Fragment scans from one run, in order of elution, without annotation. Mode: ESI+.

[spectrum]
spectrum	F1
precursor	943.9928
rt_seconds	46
# mz	Abund
359.7874	116
622.5807	99
643.3741	71
661.9969	67
685.3877	55
768.7354	66
805.1965	71
808.4055	86
855.7329	137
943.9855	1000

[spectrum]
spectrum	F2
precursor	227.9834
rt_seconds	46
# mz	Abund
90.9370	91
105.9358	109
124.9657	92
125.9587	84
141.9581	125
142.9642	91
145.9269	417
159.9704	118
186.9566	1000
204.9652	323

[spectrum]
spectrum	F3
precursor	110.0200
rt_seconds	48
# mz	Abund
77.9976	154
87.0053	764
89.8641	41
90.0071	193
96.0053	43
98.0158	211
99.0112	214
100.9484	107
108.0205	188
110.0182	1000

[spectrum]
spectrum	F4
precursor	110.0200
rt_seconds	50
# mz	Abund
77.9987	230
87.0031	1000
99.0130	217
100.0125	269
110.0203	641

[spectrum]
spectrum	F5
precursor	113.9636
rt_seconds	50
# mz	Abund
95.0853	53
113.9627	1000

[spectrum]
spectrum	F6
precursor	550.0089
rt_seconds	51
# mz	Abund
115.9604	315
133.9711	181
247.9344	146
310.1560	133
339.2664	170
472.2495	128
526.9929	1000
527.4789	188
527.9842	281
538.5029	149

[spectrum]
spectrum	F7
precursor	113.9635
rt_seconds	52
# mz	Abund
90.9413	150
113.9631	1000

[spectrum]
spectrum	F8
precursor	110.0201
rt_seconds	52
# mz	Abund
87.0032	951
88.0214	87
96.0109	241
97.9379	269
99.0129	398
110.0205	1000

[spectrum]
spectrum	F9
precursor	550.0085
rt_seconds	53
# mz	Abund
115.9621	220
168.9397	101
342.9166	100
361.9391	94
511.1986	114
526.9871	1000
527.5031	101
538.5121	277
539.0066	104
539.5069	180

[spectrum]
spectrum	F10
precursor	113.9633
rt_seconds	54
# mz	Abund
96.0803	43
113.9630	1000

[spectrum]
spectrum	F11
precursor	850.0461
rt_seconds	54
# mz	Abund
297.9242	99
366.6583	90
431.8064	98
431.9605	150
675.9833	336
747.4615	124
753.3498	102
807.9991	1000
809.0012	155
850.0433	232

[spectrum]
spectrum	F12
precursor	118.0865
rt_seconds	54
# mz	Abund
117.1151	153
118.0860	1000

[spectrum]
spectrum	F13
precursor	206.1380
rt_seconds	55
# mz	Abund
128.9473	98
142.9652	82
145.1067	94
163.9375	90
164.9566	158
181.9501	176
186.9549	453
187.9584	201
188.1293	225
206.1361	1000

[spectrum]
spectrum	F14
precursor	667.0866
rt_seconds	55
# mz	Abund
267.9430	93
351.9796	83
393.9722	131
413.9733	91
505.5388	60
540.0030	251
595.8542	69
622.0286	1000
623.0311	127
624.0400	62

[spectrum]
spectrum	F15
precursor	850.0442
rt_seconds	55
# mz	Abund
328.9737	87
451.9747	84
482.0307	87
635.9816	76
655.9792	89
675.9753	468
763.9865	89
807.9390	135
807.9996	1000
809.0051	143

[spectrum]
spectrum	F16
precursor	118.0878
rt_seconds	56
# mz	Abund
100.9493	98
112.9804	233
118.0856	1000

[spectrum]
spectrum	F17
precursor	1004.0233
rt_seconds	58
# mz	Abund
86.0959	76
421.7893	212
598.7319	128
666.7112	167
849.0774	82
922.0208	199
943.9813	1000
944.9850	154
945.1056	99
945.9868	91

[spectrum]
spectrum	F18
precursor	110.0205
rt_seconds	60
# mz	Abund
77.9975	264
82.9783	145
87.0035	1000
90.0065	271
99.0140	211
107.9924	67
110.0209	843

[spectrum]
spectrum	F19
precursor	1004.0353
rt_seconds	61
# mz	Abund
142.0625	107
474.3427	128
683.8211	107
854.9367	223
916.8145	136
943.9925	1000
944.6470	53
944.8238	116
945.0164	184
945.2146	131

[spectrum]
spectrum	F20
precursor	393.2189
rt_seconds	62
# mz	Abund
219.8761	280
241.0385	249
275.0515	280
285.0955	292
288.8576	191
309.1718	261
334.9369	198
347.1895	688
352.1909	1000
391.2516	307

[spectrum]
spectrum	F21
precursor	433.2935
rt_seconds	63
# mz	Abund
194.9929	1000
221.0294	779
267.1056	714
311.1641	688
346.9031	909
356.0874	662
370.2274	948
384.1870	779
386.1606	779
411.0156	779

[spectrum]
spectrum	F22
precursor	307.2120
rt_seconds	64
# mz	Abund
112.0512	260
121.0104	169
137.0117	251
156.1026	204
188.1358	379
223.1191	234
263.1060	337
283.0491	195
305.1270	302
307.2122	1000

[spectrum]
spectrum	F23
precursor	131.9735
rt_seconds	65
# mz	Abund
101.0196	144
113.0591	270
113.9639	1000
131.9733	304

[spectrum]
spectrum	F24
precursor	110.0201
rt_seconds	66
# mz	Abund
78.0011	62
82.9972	145
87.0011	300
90.0064	336
94.0520	145
96.9985	213
98.9221	42
99.0127	276
108.0200	250
110.0193	1000

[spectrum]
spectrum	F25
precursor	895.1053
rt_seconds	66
# mz	Abund
319.9254	246
339.9460	207
431.9446	204
675.9825	357
739.8319	229
775.1340	229
808.0052	908
808.9963	508
850.0595	1000
851.0375	313

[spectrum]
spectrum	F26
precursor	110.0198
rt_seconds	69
# mz	Abund
77.9990	437
86.9710	182
87.0037	192
88.0224	100
89.0092	184
96.0053	196
97.0269	136
99.0132	1000
100.0110	191
110.0178	451

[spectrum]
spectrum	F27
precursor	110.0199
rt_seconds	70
# mz	Abund
77.9974	157
86.0024	118
87.0036	599
96.0083	143
96.9977	201
99.0112	611
110.0182	1000

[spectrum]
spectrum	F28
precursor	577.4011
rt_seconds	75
# mz	Abund
224.9873	688
240.9801	881
242.9780	1000
257.9757	756
287.0379	413
341.1086	518
392.7654	376
491.2828	321
509.2842	596
558.1376	381

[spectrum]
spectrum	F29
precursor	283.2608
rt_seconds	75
# mz	Abund
83.0842	291
99.1145	366
113.1299	307
121.1007	320
125.0993	415
197.9271	333
211.0048	242
215.1487	268
265.2358	222
283.2590	1000

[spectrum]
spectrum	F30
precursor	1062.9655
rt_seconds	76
# mz	Abund
140.0746	384
339.1442	442
453.9609	369
538.4166	471
689.6555	340
921.9987	427
945.2782	325
977.9506	340
1039.9430	1000
1040.9635	650

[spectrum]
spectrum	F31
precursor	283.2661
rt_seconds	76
# mz	Abund
131.0724	265
135.1184	182
199.1117	214
217.8752	130
217.9882	95
236.1731	243
265.2525	376
283.2667	1000

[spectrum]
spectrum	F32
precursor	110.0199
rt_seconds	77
# mz	Abund
82.9993	159
87.0042	1000
90.0108	220
96.0116	159
98.8661	49
99.0134	818
99.9472	103
110.0188	677

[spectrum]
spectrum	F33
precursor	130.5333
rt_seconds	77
# mz	Abund
111.9698	156
113.9644	1000
127.9801	177

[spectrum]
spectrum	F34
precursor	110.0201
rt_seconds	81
# mz	Abund
78.0003	169
87.0049	292
98.8697	34
99.0122	401
100.9741	100
110.0207	1000

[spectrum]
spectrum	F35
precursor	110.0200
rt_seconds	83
# mz	Abund
77.9978	1000

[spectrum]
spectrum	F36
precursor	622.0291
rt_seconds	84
# mz	Abund
226.9121	29
227.9249	55
329.9549	29
391.9757	31
393.9706	57
415.9726	33
476.0012	65
540.0063	115
558.0071	36
622.0299	1000

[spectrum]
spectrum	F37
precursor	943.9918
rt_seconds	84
# mz	Abund
326.1899	74
596.3795	70
611.6843	70
713.9854	81
834.5779	108
845.6365	76
852.4189	138
879.7565	101
925.6399	68
943.9907	1000

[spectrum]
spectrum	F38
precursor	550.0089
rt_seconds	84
# mz	Abund
115.9617	238
227.8956	155
247.9293	135
250.9044	138
409.9370	151
508.9728	130
525.9953	139
526.9916	1000
527.4989	261
528.0069	133

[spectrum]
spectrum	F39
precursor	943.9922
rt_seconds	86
# mz	Abund
226.0232	97
314.8487	116
474.7989	139
622.0443	124
636.7966	103
646.2485	150
708.4199	135
898.5852	131
903.0334	129
943.9975	1000

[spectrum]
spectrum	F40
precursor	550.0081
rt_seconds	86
# mz	Abund
95.0228	150
115.9607	325
133.9716	215
239.9108	150
248.9184	215
433.9429	174
526.9970	1000
527.5021	177
528.0051	204
538.4959	224

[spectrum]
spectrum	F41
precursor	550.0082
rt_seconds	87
# mz	Abund
111.0910	134
115.9593	415
166.9383	136
341.2080	164
508.9687	163
516.9802	155
526.5062	181
526.9920	1000
527.9998	164
539.0110	171

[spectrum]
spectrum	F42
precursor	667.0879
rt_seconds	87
# mz	Abund
289.9394	48
290.0005	54
311.9527	59
415.9820	47
435.9866	50
455.9938	57
540.0048	100
586.6094	46
622.0307	1000
623.0365	162

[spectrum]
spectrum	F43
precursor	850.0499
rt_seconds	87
# mz	Abund
299.9249	74
359.9360	70
544.9559	86
563.0048	67
675.9804	59
695.9913	115
807.8467	97
807.9992	1000
808.9946	226
850.0441	224

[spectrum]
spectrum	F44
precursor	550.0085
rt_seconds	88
# mz	Abund
115.9597	737
236.9627	129
523.9579	121
525.9969	217
526.4991	187
526.9905	1000
527.4919	234
538.3491	148
538.5087	264
538.9963	238

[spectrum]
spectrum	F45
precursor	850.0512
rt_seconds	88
# mz	Abund
227.0079	98
258.9537	79
297.9276	76
358.9394	80
643.8760	76
675.9836	175
693.9621	85
808.0059	1000
809.0081	77
850.0462	386

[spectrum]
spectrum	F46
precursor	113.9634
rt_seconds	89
# mz	Abund
100.9518	175
113.9642	1000

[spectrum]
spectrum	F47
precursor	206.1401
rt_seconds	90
# mz	Abund
96.9632	267
119.0857	407
126.9658	333
133.9867	346
136.9499	235
145.9190	366
149.0616	383
159.9543	317
181.9508	1000
188.1235	231

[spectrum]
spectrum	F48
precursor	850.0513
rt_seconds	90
# mz	Abund
319.9377	59
320.9994	60
357.9532	62
431.9377	152
451.9554	88
636.9789	62
675.9635	102
807.9988	1000
809.0117	137
850.0539	459

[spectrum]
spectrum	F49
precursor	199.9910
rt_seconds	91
# mz	Abund
114.9706	307
128.9532	344
135.9457	312
141.1246	287
158.0042	1000
158.9702	500
176.0121	504
176.9674	295
177.9863	389
182.9682	389

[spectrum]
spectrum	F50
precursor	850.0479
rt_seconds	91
# mz	Abund
246.9207	61
330.9024	58
348.9805	71
543.9779	85
638.5845	61
675.9731	153
695.9838	76
807.9971	1000
809.0087	120
850.0576	560

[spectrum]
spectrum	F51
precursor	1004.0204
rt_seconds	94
# mz	Abund
364.9182	86
607.2565	138
673.8574	99
689.6116	112
699.6229	76
703.5362	82
779.3916	82
943.9789	1000
944.9961	216
945.0552	90

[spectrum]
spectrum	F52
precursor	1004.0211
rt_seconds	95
# mz	Abund
84.0895	131
455.7126	91
482.2903	96
530.7486	93
753.9140	38
804.7352	51
838.7062	113
943.9871	1000
944.9944	107
1000.9515	36

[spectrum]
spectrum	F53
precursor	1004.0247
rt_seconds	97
# mz	Abund
86.0925	106
278.8120	134
377.7931	154
723.7857	94
724.0848	194
923.0367	104
943.9968	1000
944.1074	152
945.0229	187
946.0056	106

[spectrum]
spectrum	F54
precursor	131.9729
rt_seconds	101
# mz	Abund
108.9546	121
112.0186	177
113.9637	1000
114.0939	36
114.9859	85
131.9750	401

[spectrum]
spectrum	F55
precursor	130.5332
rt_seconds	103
# mz	Abund
110.0167	51
111.9677	177
113.9625	1000
114.0647	145
115.9744	160

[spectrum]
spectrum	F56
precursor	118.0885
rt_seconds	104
# mz	Abund
99.9456	885
103.9554	1000

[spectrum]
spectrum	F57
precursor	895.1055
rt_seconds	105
# mz	Abund
83.0194	310
297.9302	235
431.9446	232
432.9493	223
543.9925	248
685.3519	210
808.0062	1000
808.0980	293
850.0378	938
850.2070	358

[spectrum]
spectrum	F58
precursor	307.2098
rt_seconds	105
# mz	Abund
121.0135	453
171.0134	417
225.1346	272
239.1149	264
240.1236	307
258.0401	260
267.9692	248
291.1935	287
305.2376	283
307.2108	1000

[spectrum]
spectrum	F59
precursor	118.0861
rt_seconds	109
# mz	Abund
96.0195	36
99.9510	145
118.0875	1000

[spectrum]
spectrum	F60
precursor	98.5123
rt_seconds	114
# mz	Abund
77.9973	258
80.9897	111
87.0043	1000
90.9471	265

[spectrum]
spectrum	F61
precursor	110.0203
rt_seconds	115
# mz	Abund
77.9993	202
87.0050	277
90.0078	85
90.9502	163
97.0022	84
99.0124	397
101.9674	55
110.0201	1000

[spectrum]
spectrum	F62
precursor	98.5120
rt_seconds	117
# mz	Abund
87.0035	346
89.5036	141
98.5118	1000

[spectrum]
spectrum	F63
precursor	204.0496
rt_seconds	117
# mz	Abund
104.0693	142
117.9774	98
121.0645	95
143.9249	118
145.9253	103
148.0952	94
186.9551	227
187.0243	587
188.0287	192
204.0465	1000

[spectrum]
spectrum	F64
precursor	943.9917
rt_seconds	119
# mz	Abund
239.9976	87
284.9545	74
317.0547	91
649.6450	99
659.7037	70
677.9847	180
696.9482	82
699.3646	118
865.7062	61
943.9871	1000

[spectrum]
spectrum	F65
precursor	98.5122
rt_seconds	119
# mz	Abund
77.9966	707
87.0028	1000
96.0114	290

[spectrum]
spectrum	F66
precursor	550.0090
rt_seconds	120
# mz	Abund
115.9578	222
136.0733	147
228.9061	140
339.9435	140
525.9871	141
527.0008	1000
527.5031	454
527.9991	224
538.4978	404
539.5211	216

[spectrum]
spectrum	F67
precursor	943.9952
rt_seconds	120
# mz	Abund
393.7204	107
524.4329	142
559.4774	108
568.7836	102
617.3188	115
709.9818	86
773.8500	115
898.0278	89
933.6516	70
943.9856	1000

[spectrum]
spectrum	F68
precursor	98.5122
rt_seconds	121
# mz	Abund
78.0011	1000
83.0002	609
90.0086	537

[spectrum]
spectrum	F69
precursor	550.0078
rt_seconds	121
# mz	Abund
113.9621	76
175.9978	96
284.8576	82
369.1477	74
420.9163	74
518.0095	81
526.9960	1000
527.4966	233
538.4943	76
539.0005	163

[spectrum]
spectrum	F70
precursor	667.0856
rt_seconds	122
# mz	Abund
227.9392	107
229.9147	71
274.9333	91
393.9651	110
413.9743	136
416.9630	89
599.9384	73
622.0320	1000
623.0319	126
624.0454	68

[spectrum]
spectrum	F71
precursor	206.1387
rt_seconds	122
# mz	Abund
114.9697	219
128.9512	154
129.9530	174
145.9315	227
179.0003	136
181.9524	184
186.9543	408
187.0235	234
206.1407	1000

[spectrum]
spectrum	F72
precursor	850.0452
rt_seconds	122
# mz	Abund
368.9853	79
429.9624	109
543.9427	109
729.0914	98
760.9388	86
783.7520	75
794.8181	77
808.0081	1000
809.0014	161
850.0549	330

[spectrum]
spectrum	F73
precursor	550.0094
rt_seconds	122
# mz	Abund
115.9585	424
117.9597	113
119.9563	137
365.9841	153
518.0006	115
525.9939	121
526.9933	1000
527.9886	175
539.5036	112
550.0114	141

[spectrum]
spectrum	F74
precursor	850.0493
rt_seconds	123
# mz	Abund
228.1252	92
272.9095	89
317.9475	122
451.9435	134
543.9611	164
624.8043	87
759.6229	112
807.9979	1000
808.9976	234
850.0382	198

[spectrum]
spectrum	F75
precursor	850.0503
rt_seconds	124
# mz	Abund
297.9243	62
318.9334	71
391.9317	63
460.9896	54
543.9634	96
583.9613	68
622.0465	55
675.9818	104
808.0017	1000
809.0128	173

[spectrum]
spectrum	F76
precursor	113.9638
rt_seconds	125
# mz	Abund
83.0605	127
113.9637	1000

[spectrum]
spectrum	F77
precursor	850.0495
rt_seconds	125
# mz	Abund
226.9163	76
257.0031	97
537.0040	135
563.9756	106
675.9720	129
675.9981	179
773.7091	81
807.9996	1000
809.0018	290
850.0461	348

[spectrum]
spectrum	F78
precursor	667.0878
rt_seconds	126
# mz	Abund
186.9627	46
232.9244	47
288.9442	49
415.8401	52
475.9856	52
477.0412	55
477.9923	63
557.9998	112
622.0280	1000
623.0226	152

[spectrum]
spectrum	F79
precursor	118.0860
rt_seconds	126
# mz	Abund
118.0858	1000
118.1210	226

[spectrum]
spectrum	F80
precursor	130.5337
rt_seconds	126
# mz	Abund
85.0637	367
110.0259	408
111.0189	425
113.0630	363
113.9433	267
113.9630	1000
113.9790	312

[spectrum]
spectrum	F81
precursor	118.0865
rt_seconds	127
# mz	Abund
107.5192	200
118.0871	1000

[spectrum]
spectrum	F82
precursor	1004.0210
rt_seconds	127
# mz	Abund
247.9287	130
306.8213	152
529.1213	102
617.0584	129
730.6449	99
856.6506	141
943.9960	1000
944.9990	144
945.0641	90
946.0284	90

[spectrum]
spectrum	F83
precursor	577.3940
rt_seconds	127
# mz	Abund
226.9844	331
239.9650	304
311.0831	455
323.1055	297
325.0739	707
329.1041	256
418.9111	293
425.2006	271
493.2581	267
577.3928	1000

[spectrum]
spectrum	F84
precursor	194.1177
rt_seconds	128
# mz	Abund
152.9328	111
153.0002	109
163.0771	200
169.9754	95
170.9149	88
174.9371	92
177.1630	76
183.0359	87
184.9532	72
194.1158	1000

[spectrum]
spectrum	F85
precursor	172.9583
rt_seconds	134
# mz	Abund
90.9002	184
112.9548	103
131.9277	1000
132.0004	188
133.9287	94
149.9408	582
153.9558	151
154.9638	213
167.9407	140
172.9559	218

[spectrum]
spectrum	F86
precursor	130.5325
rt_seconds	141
# mz	Abund
78.9953	172
86.0085	427
90.9011	369
99.0130	387
108.9605	294
113.9615	1000

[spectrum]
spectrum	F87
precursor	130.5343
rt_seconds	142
# mz	Abund
88.0052	611
90.0078	547
90.0547	256
90.9534	809
110.0215	669
113.0573	314
113.9651	1000
116.9897	529
119.9749	314
120.0246	587

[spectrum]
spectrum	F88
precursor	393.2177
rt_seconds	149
# mz	Abund
197.0045	459
227.0096	377
252.0795	390
265.0947	616
309.0930	478
311.1668	1000
327.1423	402
329.1759	698
347.1902	472
349.1846	440

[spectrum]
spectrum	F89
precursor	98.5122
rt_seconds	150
# mz	Abund
77.9983	209
87.0038	1000
90.0076	349

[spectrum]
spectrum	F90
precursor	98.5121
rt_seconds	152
# mz	Abund
78.3766	96
87.0029	310
89.5055	741
89.5919	30
98.5113	1000

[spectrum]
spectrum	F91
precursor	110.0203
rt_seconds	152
# mz	Abund
77.9974	238
79.0159	79
81.9343	71
82.9982	97
87.0032	773
90.0082	77
96.0087	187
97.9308	68
99.0128	684
110.0200	1000

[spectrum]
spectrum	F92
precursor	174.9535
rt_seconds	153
# mz	Abund
116.9798	139
128.0031	229
133.9251	552
158.0046	1000
158.1159	126
158.9554	135
169.9443	54
174.9539	294

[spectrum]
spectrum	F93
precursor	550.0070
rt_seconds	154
# mz	Abund
113.9578	146
115.9695	254
229.9181	202
452.5147	109
461.9693	139
509.8248	116
525.9874	119
526.9935	1000
527.4977	336
538.4998	275

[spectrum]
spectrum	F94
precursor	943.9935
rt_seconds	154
# mz	Abund
139.0735	119
289.8087	117
311.1388	102
374.7962	104
519.1084	117
575.6848	107
588.7289	115
829.8327	167
849.4450	146
943.9894	1000

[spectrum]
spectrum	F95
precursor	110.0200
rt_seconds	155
# mz	Abund
77.9991	264
79.0017	108
81.9351	48
87.0034	978
99.0116	651
99.1240	36
99.9496	42
101.9495	112
110.0203	1000

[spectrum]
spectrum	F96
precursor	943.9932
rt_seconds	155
# mz	Abund
195.0893	177
458.7537	218
533.8286	189
565.8796	125
632.1952	146
670.5916	177
777.6840	189
868.4757	130
922.5538	118
943.9946	1000

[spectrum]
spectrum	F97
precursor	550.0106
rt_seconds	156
# mz	Abund
115.9585	178
165.9462	68
290.9247	64
526.9899	1000
527.4913	174
527.9936	115
538.5005	447
538.9937	142
539.4937	97
541.0071	63

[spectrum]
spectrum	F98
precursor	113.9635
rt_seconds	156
# mz	Abund
113.9633	1000
114.0907	121

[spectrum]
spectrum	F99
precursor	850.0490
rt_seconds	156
# mz	Abund
431.9480	288
581.8817	275
675.9692	229
677.9899	270
768.2361	229
807.9998	1000
809.0186	257
810.0290	247
810.9897	224
850.0466	738

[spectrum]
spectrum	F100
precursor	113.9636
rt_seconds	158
# mz	Abund
97.9735	121
102.0061	165
113.9644	1000

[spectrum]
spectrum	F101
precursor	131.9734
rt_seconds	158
# mz	Abund
85.0643	127
90.8833	170
90.9000	118
99.0112	208
111.0196	206
112.0255	159
113.9641	1000
115.9568	114
124.9607	154

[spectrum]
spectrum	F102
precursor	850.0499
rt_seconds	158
# mz	Abund
210.9711	79
228.9030	78
267.1393	78
543.9505	79
578.4319	86
808.0032	1000
808.9941	95
809.0244	135
810.0167	143
831.3213	80

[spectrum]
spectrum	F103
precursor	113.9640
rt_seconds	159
# mz	Abund
90.9499	148
100.9421	114
103.9589	64
113.9632	1000

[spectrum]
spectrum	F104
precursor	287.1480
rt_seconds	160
# mz	Abund
82.9470	267
111.9855	326
164.0723	365
171.0415	446
195.1008	1000
204.0959	319
226.1054	242
246.8604	256
267.2651	288
269.0568	333

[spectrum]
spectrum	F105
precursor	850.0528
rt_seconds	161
# mz	Abund
227.9254	88
359.9568	144
364.8127	95
471.9634	104
628.8844	134
699.3066	94
808.0045	1000
809.0100	375
848.4111	135
850.0612	266

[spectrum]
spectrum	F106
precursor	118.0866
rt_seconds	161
# mz	Abund
118.0512	31
118.0871	1000
118.1180	151

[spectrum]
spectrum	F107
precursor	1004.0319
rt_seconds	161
# mz	Abund
84.0867	173
322.7882	166
476.1729	173
502.8806	175
679.2601	173
711.2972	184
826.7262	161
938.8388	202
943.9974	1000
944.9965	386

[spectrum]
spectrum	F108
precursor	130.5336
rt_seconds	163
# mz	Abund
86.0168	255
99.9472	241
108.9600	402
112.0115	42
113.9639	1000
114.0229	98

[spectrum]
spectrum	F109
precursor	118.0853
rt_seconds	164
# mz	Abund
107.5136	19
118.0851	1000

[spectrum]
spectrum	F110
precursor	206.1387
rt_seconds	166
# mz	Abund
152.9969	773
161.0728	1000
170.1164	464
175.1219	980
187.0815	866
187.9993	753

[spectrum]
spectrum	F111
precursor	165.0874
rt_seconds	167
# mz	Abund
103.9775	205
108.0704	31
113.9630	199
122.9630	302
125.9897	318
141.9629	152
154.9918	189
165.0878	1000

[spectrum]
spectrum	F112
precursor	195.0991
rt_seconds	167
# mz	Abund
81.0307	79
131.9711	74
135.0443	159
149.9859	94
163.0715	72
165.0903	1000
165.1278	84
166.0884	197
178.9894	71
195.0968	636

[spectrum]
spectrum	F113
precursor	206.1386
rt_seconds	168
# mz	Abund
134.9762	113
147.0243	122
160.9922	157
170.1217	192
178.9985	73
186.9593	74
188.1302	234
194.9780	121
202.9464	100
206.1362	1000

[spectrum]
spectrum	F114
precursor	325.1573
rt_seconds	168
# mz	Abund
115.9560	156
187.1211	140
224.8299	142
231.9636	206
243.2157	173
265.2490	165
268.8638	117
301.1480	208
303.0071	224
325.1565	1000

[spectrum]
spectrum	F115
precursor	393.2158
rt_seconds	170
# mz	Abund
121.0296	314
172.8598	336
218.8732	424
227.0712	343
283.1592	521
326.1560	380
328.1596	354
329.1803	1000
348.8728	362
352.1942	417

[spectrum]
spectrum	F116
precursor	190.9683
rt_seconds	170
# mz	Abund
121.9685	185
131.9654	218
148.9501	93
148.9897	174
150.9420	90
167.9562	144
167.9734	398
168.0682	114
169.8379	79
172.0344	1000

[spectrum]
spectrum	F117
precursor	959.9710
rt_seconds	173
# mz	Abund
527.8254	269
610.8162	249
651.6517	217
662.3366	352
688.5377	300
695.9282	253
789.9895	241
917.5149	206
921.9982	415
959.9597	1000

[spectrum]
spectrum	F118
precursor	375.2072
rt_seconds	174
# mz	Abund
163.0711	578
177.0867	564
195.0970	1000
267.1324	430
285.1443	385
308.8990	241
343.1901	283
344.1482	243
345.9889	302
361.2020	321

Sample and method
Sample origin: Homo sapiens
Instrument: maXis
Run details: extract: methanol-water (4:1); clinical group: severe dental caries; dentition stage: Mixed; method: C18 reverse phase, ESI positive, maXis; material: saliva
Data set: Children Saliva
